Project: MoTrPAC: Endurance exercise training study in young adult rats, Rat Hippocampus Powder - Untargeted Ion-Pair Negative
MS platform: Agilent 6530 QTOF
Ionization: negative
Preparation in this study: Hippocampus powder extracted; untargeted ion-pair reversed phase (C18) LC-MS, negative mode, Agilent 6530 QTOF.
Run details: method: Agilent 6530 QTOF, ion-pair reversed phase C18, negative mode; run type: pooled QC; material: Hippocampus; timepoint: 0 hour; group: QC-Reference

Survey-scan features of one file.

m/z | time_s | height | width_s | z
748.084 | 437 | 1.5e3 | 11 | -
985.153 | 437 | 1.4e3 | 9 | -
983.993 | 437 | 1.3e3 | 28 | -
136.892 | 437 | 6.3e2 | 11 | -
625.948 | 438 | 6.9e2 | 12 | -
669.002 | 441 | 1.1e3 | 11 | -
670.985 | 442 | 9.4e2 | 6 | -
722.953 | 442 | 8.5e2 | 13 | -
507.976 | 443 | 8.6e2 | 14 | -
746.967 | 444 | 1.1e3 | 5 | -
828.968 | 444 | 6.6e2 | 12 | -
532.996 | 445 | 1.2e3 | 13 | -
593.019 | 445 | 1.0e3 | 11 | -
576.933 | 445 | 6.8e2 | 16 | -
381.006 | 445 | 6.4e2 | 7 | -
608.973 | 446 | 1.4e3 | 4 | -
614.996 | 446 | 1.1e3 | 17 | -
698.939 | 446 | 8.1e2 | 9 | -
518.951 | 446 | 7.7e2 | 6 | -
506.003 | 446 | 7.3e2 | 33 | -
234.976 | 447 | 1.4e3 | 47 | -
526.975 | 447 | 7.4e2 | 14 | -
648.200 | 448 | 9.4e2 | 37 | 1
618.940 | 448 | 6.8e2 | 11 | -
806.950 | 448 | 6.7e2 | 6 | -
804.954 | 448 | 6.0e2 | 10 | -
141.017 | 449 | 1.3e3 | 25 | -
574.977 | 449 | 1.0e3 | 8 | -
513.017 | 449 | 8.7e2 | 7 | -
534.998 | 449 | 8.4e2 | 10 | -
187.982 | 450 | 1.6e3 | 7 | -
103.005 | 450 | 1.5e3 | 5 | -
87.009 | 450 | 1.3e3 | 7 | -
606.971 | 450 | 9.1e2 | 13 | -
666.961 | 450 | 9.0e2 | 9 | -
648.966 | 450 | 8.6e2 | 13 | -
708.953 | 450 | 6.8e2 | 9 | -
634.958 | 450 | 6.5e2 | 7 | -
456.995 | 450 | 6.5e2 | 23 | -
724.958 | 450 | 6.5e2 | 6 | -
536.974 | 450 | 6.4e2 | 7 | -
450.993 | 451 | 1.2e3 | 13 | -
590.980 | 451 | 1.2e3 | 16 | -
630.990 | 451 | 9.9e2 | 16 | -
642.946 | 451 | 8.3e2 | 12 | -
350.111 | 451 | 7.8e2 | 7 | -
476.138 | 452 | 1.1e3 | 12 | -
608.971 | 452 | 8.9e2 | 4 | -
497.020 | 452 | 6.9e2 | 9 | -
720.958 | 452 | 6.6e2 | 12 | -
171.987 | 453 | 1.3e3 | 11 | -
620.999 | 453 | 7.4e2 | 20 | -
644.990 | 453 | 7.1e2 | 24 | -
754.981 | 453 | 6.8e2 | 8 | -
688.993 | 453 | 6.6e2 | 10 | -
100.934 | 454 | 9.7e2 | 16 | -
514.119 | 454 | 8.9e2 | 7 | -
415.021 | 454 | 8.6e2 | 14 | -
346.297 | 454 | 8.3e2 | 34 | -
490.157 | 454 | 8.0e2 | 25 | -
398.983 | 454 | 7.0e2 | 27 | -
215.922 | 454 | 6.9e2 | 5 | -
698.958 | 454 | 6.6e2 | 10 | -
622.973 | 455 | 1.9e3 | 17 | -
99.926 | 455 | 1.1e3 | 19 | -
722.951 | 455 | 9.9e2 | 16 | -
712.958 | 455 | 7.9e2 | 8 | -
562.986 | 456 | 1.5e3 | 37 | -
680.961 | 456 | 1.4e3 | 29 | -
1062.018 | 456 | 7.6e2 | 15 | -
491.002 | 457 | 9.7e2 | 20 | -
627.011 | 457 | 7.7e2 | 7 | -
549.023 | 457 | 7.3e2 | 13 | -
217.005 | 457 | 6.5e2 | 9 | -
581.135 | 457 | 6.4e2 | 10 | -
576.936 | 457 | 6.2e2 | 10 | -
551.030 | 458 | 9.3e2 | 30 | -
656.978 | 458 | 7.6e2 | 9 | -
706.955 | 458 | 6.6e2 | 5 | -
604.972 | 459 | 1.6e3 | 28 | 1
598.960 | 459 | 1.5e3 | 37 | -
440.967 | 459 | 1.2e3 | 6 | -
664.963 | 459 | 1.2e3 | 22 | -
752.981 | 459 | 1.0e3 | 15 | -
387.026 | 459 | 1.0e3 | 20 | -
539.001 | 459 | 1.0e3 | 26 | -
496.161 | 459 | 9.9e2 | 14 | -
390.144 | 459 | 9.3e2 | 13 | -
498.982 | 460 | 2.3e3 | 16 | -
669.004 | 460 | 1.9e3 | 15 | -
522.973 | 460 | 1.6e3 | 18 | -
710.993 | 460 | 1.5e3 | 15 | -
340.994 | 460 | 1.3e3 | 16 | -
682.954 | 460 | 9.9e2 | 27 | -
618.181 | 460 | 9.8e2 | 8 | -
524.970 | 460 | 8.8e2 | 12 | -
572.992 | 460 | 7.3e2 | 8 | -
638.966 | 460 | 7.1e2 | 10 | -
469.028 | 461 | 1.7e3 | 15 | -
378.187 | 461 | 1.4e3 | 7 | -
556.971 | 461 | 1.3e3 | 14 | -
546.990 | 461 | 1.3e3 | 30 | -
472.145 | 461 | 1.1e3 | 13 | -
675.019 | 461 | 8.1e2 | 26 | -
631.027 | 461 | 7.8e2 | 9 | -
792.997 | 461 | 6.9e2 | 11 | -
416.978 | 461 | 6.9e2 | 7 | -
728.973 | 461 | 6.3e2 | 7 | -
834.984 | 461 | 6.2e2 | 10 | -
580.987 | 462 | 2.0e3 | 16 | -
480.986 | 462 | 1.8e3 | 20 | -
536.177 | 462 | 1.7e3 | 13 | 1
460.191 | 462 | 1.7e3 | 12 | -
662.990 | 462 | 1.7e3 | 16 | -
214.182 | 462 | 1.7e3 | 12 | -
593.021 | 462 | 1.6e3 | 9 | -
545.013 | 462 | 1.3e3 | 34 | -
143.992 | 462 | 1.1e3 | 14 | -
296.185 | 462 | 1.1e3 | 14 | -
786.971 | 462 | 9.3e2 | 15 | -
688.960 | 462 | 8.6e2 | 14 | -
582.974 | 462 | 7.1e2 | 10 | -
718.931 | 462 | 6.8e2 | 11 | -
828.959 | 462 | 6.0e2 | 8 | -
132.924 | 463 | 2.2e3 | 29 | -
578.164 | 463 | 1.2e3 | 13 | -
381.009 | 463 | 1.1e3 | 13 | -
482.984 | 463 | 1.0e3 | 12 | -
542.193 | 463 | 9.7e2 | 13 | -
464.987 | 463 | 8.3e2 | 7 | -
646.965 | 463 | 8.3e2 | 12 | -
457.145 | 463 | 8.0e2 | 12 | -
299.005 | 463 | 7.5e2 | 14 | -
700.928 | 463 | 6.4e2 | 9 | -
704.974 | 464 | 1.4e3 | 13 | -
511.016 | 464 | 1.3e3 | 29 | -
660.165 | 464 | 1.2e3 | 8 | -
636.148 | 464 | 9.9e2 | 10 | -
746.966 | 464 | 9.2e2 | 9 | -
662.099 | 464 | 8.0e2 | 7 | -
592.953 | 464 | 7.1e2 | 8 | -
631.970 | 464 | 7.0e2 | 17 | -
628.992 | 465 | 2.1e3 | 14 | -
454.174 | 465 | 1.9e3 | 16 | -
372.170 | 465 | 1.2e3 | 17 | -
588.007 | 465 | 1.0e3 | 17 | -
640.952 | 465 | 8.4e2 | 6 | -
744.986 | 465 | 8.0e2 | 8 | -
481.985 | 465 | 6.4e2 | 8 | -
217.003 | 466 | 1.3e3 | 17 | -
507.974 | 466 | 1.1e3 | 13 | -
589.979 | 466 | 1.1e3 | 16 | -
558.962 | 466 | 7.2e2 | 5 | -
425.971 | 467 | 6.2e2 | 19 | -
182.880 | 468 | 1.5e3 | 8 | -
169.930 | 469 | 6.7e2 | 9 | -
168.913 | 470 | 2.5e3 | 4 | -
115.921 | 470 | 2.4e3 | 8 | -
166.916 | 470 | 2.2e3 | 6 | -
184.877 | 470 | 6.7e2 | 9 | -
188.897 | 471 | 9.2e2 | 4 | -
971.099 | 472 | 9.8e2 | 6 | -
428.972 | 472 | 8.5e2 | 7 | -
669.046 | 473 | 2.3e3 | 7 | 1
323.029 | 473 | 1.4e3 | 7 | -
993.081 | 473 | 1.3e3 | 6 | -
754.025 | 474 | 1.8e3 | 7 | -
408.007 | 474 | 1.4e3 | 6 | -
1015.063 | 474 | 1.1e3 | 6 | -
345.009 | 474 | 1.0e3 | 7 | -
839.000 | 474 | 7.6e2 | 6 | -
420.994 | 475 | 1.3e3 | 6 | -
669.006 | 476 | 6.5e2 | 34 | -
671.076 | 479 | 1.5e3 | 6 | -
710.098 | 481 | 1.9e3 | 7 | 1
686.087 | 481 | 1.4e3 | 6 | 1
347.039 | 481 | 1.1e3 | 8 | -
732.080 | 481 | 1.1e3 | 8 | -
708.071 | 481 | 8.6e2 | 7 | -
1102.107 | 481 | 6.7e2 | 6 | -
695.088 | 482 | 1.0e3 | 8 | -
362.048 | 482 | 1.0e3 | 8 | -
726.108 | 482 | 7.9e2 | 4 | -
1095.133 | 482 | 6.4e2 | 7 | -
725.108 | 483 | 1.0e3 | 6 | -
817.055 | 483 | 9.0e2 | 5 | -
832.068 | 483 | 7.4e2 | 7 | -
747.088 | 484 | 8.1e2 | 11 | -
465.986 | 485 | 7.3e2 | 6 | -
589.977 | 488 | 8.8e2 | 23 | -
592.953 | 488 | 6.8e2 | 24 | -
243.900 | 490 | 6.2e2 | 9 | -
507.977 | 491 | 1.1e3 | 16 | -
583.960 | 496 | 6.2e2 | 21 | -
611.142 | 497 | 7.5e2 | 22 | -
243.899 | 501 | 6.8e2 | 9 | -
480.984 | 503 | 6.4e2 | 11 | -
358.197 | 504 | 6.7e2 | 6 | -
401.899 | 505 | 7.4e2 | 6 | -
868.064 | 506 | 6.8e2 | 8 | -
